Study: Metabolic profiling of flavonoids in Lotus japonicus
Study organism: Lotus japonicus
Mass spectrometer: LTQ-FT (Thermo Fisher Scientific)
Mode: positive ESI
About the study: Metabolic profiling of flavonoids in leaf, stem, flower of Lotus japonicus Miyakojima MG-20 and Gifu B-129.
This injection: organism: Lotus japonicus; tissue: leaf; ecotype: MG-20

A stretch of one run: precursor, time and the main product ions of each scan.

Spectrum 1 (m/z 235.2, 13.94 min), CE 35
strong (>30%): 85.9
weak (<5%): 87.0

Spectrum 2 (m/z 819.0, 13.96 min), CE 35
strong (>30%): 439.8 441.9
medium (5-30%): 242.0 244.0 345.9 347.9 437.9 438.9 440.8 442.7 442.9 443.9 534.0 535.9

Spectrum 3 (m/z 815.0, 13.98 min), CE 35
strong (>30%): 437.9 439.9
medium (5-30%): 242.0 343.9 345.9 438.9 440.8 441.0 441.9 455.5 457.5 531.9 533.8 618.9

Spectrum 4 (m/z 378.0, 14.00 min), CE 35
strong (>30%): 309.9
medium (5-30%): 309.0 310.9

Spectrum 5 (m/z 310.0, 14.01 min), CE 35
strong (>30%): 243.9 246.0 267.8 281.9
medium (5-30%): 176.9 201.9 203.9 209.0 209.9 245.0 247.0 266.9 280.9 283.0

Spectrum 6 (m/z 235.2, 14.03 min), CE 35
strong (>30%): 86.0
medium (5-30%): 87.0

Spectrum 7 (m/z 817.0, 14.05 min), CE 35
strong (>30%): 437.9 439.8 441.9
medium (5-30%): 241.9 343.8 345.9 348.0 438.8 440.6 440.9 443.9 457.5 533.9 535.9

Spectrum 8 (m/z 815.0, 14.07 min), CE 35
strong (>30%): 437.9 439.9 441.9
medium (5-30%): 241.9 343.9 345.9 438.9 440.9 455.6 457.6 531.7 532.0 533.9 617.0

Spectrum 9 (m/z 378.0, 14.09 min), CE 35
strong (>30%): 309.9
medium (5-30%): 308.9 310.8
weak (<5%): 307.9

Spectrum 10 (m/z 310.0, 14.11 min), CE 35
strong (>30%): 245.9 267.8 281.9
medium (5-30%): 176.9 201.8 203.8 209.0 243.9 245.0 246.9 266.7 268.8 280.9 282.9

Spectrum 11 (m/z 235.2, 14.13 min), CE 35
strong (>30%): 86.0
weak (<5%): 86.9

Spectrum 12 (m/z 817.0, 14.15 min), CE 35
strong (>30%): 437.9 439.9 441.9
medium (5-30%): 241.9 343.8 346.0 347.9 438.8 440.9 443.0 533.9 536.0 618.9
weak (<5%): 531.9

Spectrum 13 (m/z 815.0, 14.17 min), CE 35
strong (>30%): 437.9 439.8
medium (5-30%): 241.8 241.9 343.9 345.9 438.8 440.8 441.9 455.2 457.4 532.0 533.8 617.0

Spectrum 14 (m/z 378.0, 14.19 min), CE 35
strong (>30%): 309.9
medium (5-30%): 308.9 310.9
weak (<5%): 307.8

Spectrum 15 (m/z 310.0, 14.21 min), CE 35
strong (>30%): 203.9 243.9 245.9 267.8 281.9
medium (5-30%): 201.9 209.0 209.9 244.9 247.0 266.8 268.8 280.9 282.9

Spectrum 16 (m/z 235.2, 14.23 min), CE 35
strong (>30%): 86.0
medium (5-30%): 87.0

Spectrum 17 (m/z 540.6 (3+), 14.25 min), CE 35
strong (>30%): 736.2 736.8 737.3
medium (5-30%): 491.2 491.5 509.4 509.8 525.5 679.7 737.7
weak (<5%): 481.8 497.6

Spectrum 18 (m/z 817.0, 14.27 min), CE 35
strong (>30%): 437.8 438.0 439.8 441.8
medium (5-30%): 242.0 243.9 343.8 345.8 347.9 438.8 440.9 457.1 533.9 786.3

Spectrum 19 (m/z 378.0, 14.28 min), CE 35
strong (>30%): 309.9
medium (5-30%): 307.9 308.9 310.9

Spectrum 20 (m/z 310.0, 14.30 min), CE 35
strong (>30%): 243.9 245.9 267.8 281.9
medium (5-30%): 176.9 201.7 201.9 203.9 208.9 245.0 246.9 268.8 281.0 282.9

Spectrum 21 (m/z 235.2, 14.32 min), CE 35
strong (>30%): 85.9
medium (5-30%): 86.9

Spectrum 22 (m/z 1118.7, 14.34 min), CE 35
strong (>30%): 1083.9 1101.0 1101.4
medium (5-30%): 738.2 914.0 932.1 1019.6 1046.1 1055.3 1061.3 1098.7 1099.7 1100.2 1101.8

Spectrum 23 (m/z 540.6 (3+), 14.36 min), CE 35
strong (>30%): 736.3 736.7 737.2
medium (5-30%): 491.1 491.5 497.6 509.6 510.0 525.3 525.7 525.9 680.2
weak (<5%): 456.0 679.8

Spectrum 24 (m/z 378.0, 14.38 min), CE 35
strong (>30%): 309.9
medium (5-30%): 308.9 310.9
weak (<5%): 307.9

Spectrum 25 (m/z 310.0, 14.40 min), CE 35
strong (>30%): 244.0 245.9 267.9 281.9
medium (5-30%): 176.9 201.8 202.0 203.9 208.9 245.0 246.9 268.9 280.9 282.9

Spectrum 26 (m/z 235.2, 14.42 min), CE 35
strong (>30%): 86.0
weak (<5%): 87.0

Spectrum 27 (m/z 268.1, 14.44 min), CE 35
strong (>30%): 136.0
medium (5-30%): 137.0

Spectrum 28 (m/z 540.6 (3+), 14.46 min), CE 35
strong (>30%): 736.4 736.7 737.3
medium (5-30%): 491.1 491.4 497.8 509.4 509.6 509.8 525.4 525.7 679.8
weak (<5%): 582.6 680.2

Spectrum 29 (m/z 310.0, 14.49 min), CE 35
strong (>30%): 245.9 267.8 282.0
medium (5-30%): 176.9 201.8 203.8 208.0 209.0 243.9 245.0 246.9 266.9 281.0 282.9

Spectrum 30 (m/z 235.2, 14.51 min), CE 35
strong (>30%): 85.9
medium (5-30%): 87.0

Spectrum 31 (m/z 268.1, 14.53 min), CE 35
strong (>30%): 135.9
medium (5-30%): 136.9

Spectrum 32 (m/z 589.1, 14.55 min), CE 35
strong (>30%): 321.9 457.0
medium (5-30%): 249.9 322.9 339.0 392.9 393.9 453.0 453.9 454.9 455.9 458.0 498.0
weak (<5%): 380.9

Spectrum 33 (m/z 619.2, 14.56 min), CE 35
strong (>30%): 573.0
medium (5-30%): 352.0 574.0
weak (<5%): 487.0

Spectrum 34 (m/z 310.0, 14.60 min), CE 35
strong (>30%): 244.0 246.0 267.9 281.9
medium (5-30%): 176.9 201.9 203.9 209.0 245.0 246.9 268.9 280.9 282.8 283.0

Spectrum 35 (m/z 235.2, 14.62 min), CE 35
strong (>30%): 86.0
medium (5-30%): 87.0

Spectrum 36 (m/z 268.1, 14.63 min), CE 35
strong (>30%): 135.9
medium (5-30%): 136.9

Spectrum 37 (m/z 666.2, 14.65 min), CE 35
strong (>30%): 458.7 648.6
medium (5-30%): 284.9 325.0 326.7 456.5 496.1 516.4 516.6 561.2 623.4 630.6 630.8 647.9

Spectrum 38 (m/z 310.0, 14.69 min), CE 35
strong (>30%): 243.9 245.9 267.8 281.9
medium (5-30%): 176.8 201.9 203.9 208.9 244.9 246.9 268.7 268.9 280.9 282.9

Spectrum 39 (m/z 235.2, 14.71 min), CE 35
strong (>30%): 85.9
medium (5-30%): 86.9

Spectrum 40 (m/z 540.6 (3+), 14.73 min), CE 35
strong (>30%): 736.3 736.7 737.3
medium (5-30%): 491.2 491.5 491.7 497.7 509.5 509.7 525.5 679.7 679.9 737.7
weak (<5%): 492.1

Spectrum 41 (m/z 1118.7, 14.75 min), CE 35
strong (>30%): 1073.9 1079.8 1101.1 1101.5 1101.8
medium (5-30%): 854.7 901.1 970.7 990.0 1037.1 1060.0 1071.7 1087.5 1098.9

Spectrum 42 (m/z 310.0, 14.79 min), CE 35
strong (>30%): 246.0 267.9 281.9
medium (5-30%): 176.9 201.9 203.9 207.9 208.9 244.0 245.0 247.0 268.9 280.9 282.9

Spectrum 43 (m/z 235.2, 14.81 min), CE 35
strong (>30%): 85.9
medium (5-30%): 87.0

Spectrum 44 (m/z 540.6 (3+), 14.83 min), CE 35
strong (>30%): 736.4 736.7
medium (5-30%): 491.3 491.7 509.6 510.1 525.5 737.3
weak (<5%): 497.7 498.1 525.9

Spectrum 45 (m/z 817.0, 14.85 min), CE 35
strong (>30%): 437.8 439.8 441.9
medium (5-30%): 241.7 244.0 345.9 347.9 438.9 440.8 441.0 443.9 457.0 457.5 533.8

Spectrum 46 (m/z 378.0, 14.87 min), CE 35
strong (>30%): 309.9
medium (5-30%): 308.9 310.8

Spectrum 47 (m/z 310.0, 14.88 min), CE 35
strong (>30%): 243.9 246.0 267.9 281.9
medium (5-30%): 176.9 201.9 203.8 204.0 208.9 245.0 247.0 268.9 281.0 282.9

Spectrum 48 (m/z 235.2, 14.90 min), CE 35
strong (>30%): 86.0
medium (5-30%): 87.0

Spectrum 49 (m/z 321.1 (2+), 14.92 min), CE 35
strong (>30%): 130.0 256.5 312.5 383.0 512.1
medium (5-30%): 193.0 247.5 256.9 257.5 289.5 312.9 384.0 511.6 514.0

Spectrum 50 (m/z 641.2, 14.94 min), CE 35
strong (>30%): 383.0 512.1
medium (5-30%): 384.1 513.1 623.1
weak (<5%): 494.0 494.2

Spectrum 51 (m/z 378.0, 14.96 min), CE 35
strong (>30%): 309.9
medium (5-30%): 308.9 310.9

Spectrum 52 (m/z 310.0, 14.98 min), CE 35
strong (>30%): 243.9 245.9 267.8 281.8
medium (5-30%): 177.0 201.9 203.9 209.0 245.0 246.9 266.8 268.8 280.9 282.9

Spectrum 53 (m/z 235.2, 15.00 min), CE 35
strong (>30%): 86.0
medium (5-30%): 87.0

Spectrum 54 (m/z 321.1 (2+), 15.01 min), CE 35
strong (>30%): 129.9 256.5 312.5 383.0 512.0
medium (5-30%): 257.0 289.5 311.9 312.1 313.0 313.5 384.0 513.1 552.0

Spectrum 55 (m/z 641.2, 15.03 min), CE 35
strong (>30%): 383.1 512.0
medium (5-30%): 384.0 494.1 513.0 623.2
weak (<5%): 623.9

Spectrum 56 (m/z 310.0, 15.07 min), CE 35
strong (>30%): 244.0 246.0 267.9 281.9
medium (5-30%): 176.8 201.9 203.9 208.9 245.0 247.0 266.9 268.9 281.0 282.9

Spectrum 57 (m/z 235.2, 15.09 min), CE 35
strong (>30%): 86.0
medium (5-30%): 87.0

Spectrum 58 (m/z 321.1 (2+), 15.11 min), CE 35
strong (>30%): 129.9 256.4 257.0 312.5 383.0 512.1
medium (5-30%): 257.4 289.5 312.0 312.9 384.0 513.1 514.1 552.0

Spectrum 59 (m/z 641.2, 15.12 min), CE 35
strong (>30%): 383.1 512.1
medium (5-30%): 384.0 513.0 623.1
weak (<5%): 494.0

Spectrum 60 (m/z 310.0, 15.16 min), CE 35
strong (>30%): 246.0 267.8 281.9
medium (5-30%): 176.9 201.9 203.9 207.9 209.1 243.9 245.0 247.0 268.8 281.0 282.9

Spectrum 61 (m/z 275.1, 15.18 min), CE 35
strong (>30%): 185.0 198.8 229.0 233.7 256.9 258.0 268.5
medium (5-30%): 199.1 230.3 231.1 234.9 252.9 256.1 264.5

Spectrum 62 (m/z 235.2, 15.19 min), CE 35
strong (>30%): 86.0
medium (5-30%): 87.0

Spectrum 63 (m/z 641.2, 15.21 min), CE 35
strong (>30%): 383.1 512.1
medium (5-30%): 384.1 513.0 623.1 623.3
weak (<5%): 494.1 624.1

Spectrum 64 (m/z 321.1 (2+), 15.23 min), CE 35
strong (>30%): 129.9 256.5 312.5 383.0 512.0
medium (5-30%): 257.0 257.5 289.5 312.0 313.0 384.1 385.0 513.1 552.0

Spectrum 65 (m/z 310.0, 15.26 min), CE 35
strong (>30%): 245.9 267.8 281.9
medium (5-30%): 176.9 201.9 203.9 209.0 244.0 244.9 246.9 266.9 268.8 280.9 282.9

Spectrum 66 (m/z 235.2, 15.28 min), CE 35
strong (>30%): 86.0
medium (5-30%): 87.0

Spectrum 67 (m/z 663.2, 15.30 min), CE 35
strong (>30%): 534.1
medium (5-30%): 376.0 405.0 406.0 535.1 645.0

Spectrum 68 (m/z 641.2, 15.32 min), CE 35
strong (>30%): 383.0 512.1
medium (5-30%): 384.0 384.2 494.1 513.1 623.0 624.1

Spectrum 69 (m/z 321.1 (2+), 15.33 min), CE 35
strong (>30%): 129.9 256.5 312.5 383.0 512.0
medium (5-30%): 247.5 257.5 289.6 312.0 313.0 313.5 384.0 513.1 552.0

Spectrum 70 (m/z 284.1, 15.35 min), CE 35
strong (>30%): 152.0
weak (<5%): 153.0

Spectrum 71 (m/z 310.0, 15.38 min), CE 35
strong (>30%): 244.0 246.0 267.9 281.9
medium (5-30%): 176.9 201.9 203.8 209.1 245.0 246.9 266.9 268.9 281.0 282.9

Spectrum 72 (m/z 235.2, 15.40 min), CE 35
strong (>30%): 85.9
weak (<5%): 87.0

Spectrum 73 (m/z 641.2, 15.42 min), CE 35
strong (>30%): 383.0 512.1
medium (5-30%): 384.1 494.1 513.1 623.1 624.2

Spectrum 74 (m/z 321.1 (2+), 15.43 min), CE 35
strong (>30%): 129.9 256.5 312.5 383.0 512.0
medium (5-30%): 193.0 257.0 289.5 312.0 313.0 384.0 423.0 513.0 551.9

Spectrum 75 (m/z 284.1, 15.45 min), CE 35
strong (>30%): 151.9
weak (<5%): 152.9

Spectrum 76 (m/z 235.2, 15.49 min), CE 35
strong (>30%): 85.9
medium (5-30%): 87.0

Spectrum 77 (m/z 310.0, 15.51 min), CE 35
strong (>30%): 243.9 246.0 267.8 281.9
medium (5-30%): 176.9 201.9 203.9 209.0 244.9 246.9 266.8 268.8 280.9 282.9

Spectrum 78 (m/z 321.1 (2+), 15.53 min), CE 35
strong (>30%): 130.0 256.5 312.6 383.1 512.1
medium (5-30%): 247.4 257.5 289.5 312.0 313.0 313.5 384.1 513.1 552.0

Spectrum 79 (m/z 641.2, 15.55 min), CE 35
strong (>30%): 383.0 512.0
medium (5-30%): 383.9 512.7 513.1 623.1 624.2
weak (<5%): 494.1

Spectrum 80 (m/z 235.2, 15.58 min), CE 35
strong (>30%): 85.9
medium (5-30%): 86.9

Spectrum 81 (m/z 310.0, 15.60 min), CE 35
strong (>30%): 246.0 267.9 281.9
medium (5-30%): 202.0 203.9 208.0 208.9 210.0 243.9 245.0 246.9 267.0 280.9 282.9

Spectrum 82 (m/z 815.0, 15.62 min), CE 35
strong (>30%): 437.9 439.9 441.9
medium (5-30%): 242.0 343.9 345.9 347.8 438.8 439.0 440.9 457.4 531.8 533.9 618.9

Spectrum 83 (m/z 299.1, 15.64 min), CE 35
strong (>30%): 184.9
medium (5-30%): 136.9 185.8 239.5 240.0 240.5 241.8 242.1 256.9 281.0
weak (<5%): 273.0

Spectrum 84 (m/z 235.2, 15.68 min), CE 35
strong (>30%): 85.9

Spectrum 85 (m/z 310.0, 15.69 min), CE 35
strong (>30%): 243.9 245.9 267.8 281.9
medium (5-30%): 176.8 201.8 203.9 208.0 208.9 245.0 247.0 266.8 281.0 282.9

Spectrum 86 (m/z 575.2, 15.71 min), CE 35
strong (>30%): 299.0
medium (5-30%): 434.9 435.5 435.9

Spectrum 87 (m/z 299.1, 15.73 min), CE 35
strong (>30%): 184.9
medium (5-30%): 136.9 239.4 239.9 240.9 256.8 271.0
weak (<5%): 185.9 188.9

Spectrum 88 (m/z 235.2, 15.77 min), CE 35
strong (>30%): 86.0
medium (5-30%): 87.0

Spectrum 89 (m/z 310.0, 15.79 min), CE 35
strong (>30%): 244.0 246.0 267.8 281.9
medium (5-30%): 176.8 201.9 203.9 209.0 244.9 247.0 266.9 268.8 281.0 283.0

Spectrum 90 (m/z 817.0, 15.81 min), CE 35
strong (>30%): 439.9 441.9
medium (5-30%): 242.0 343.8 345.9 347.9 437.9 439.0 440.9 443.8 457.3 533.8 535.9
weak (<5%): 619.1

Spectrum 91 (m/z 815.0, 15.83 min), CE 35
strong (>30%): 437.9 439.9
medium (5-30%): 241.9 343.9 345.7 345.9 438.9 440.9 441.9 457.3 457.6 531.7 531.9 533.9
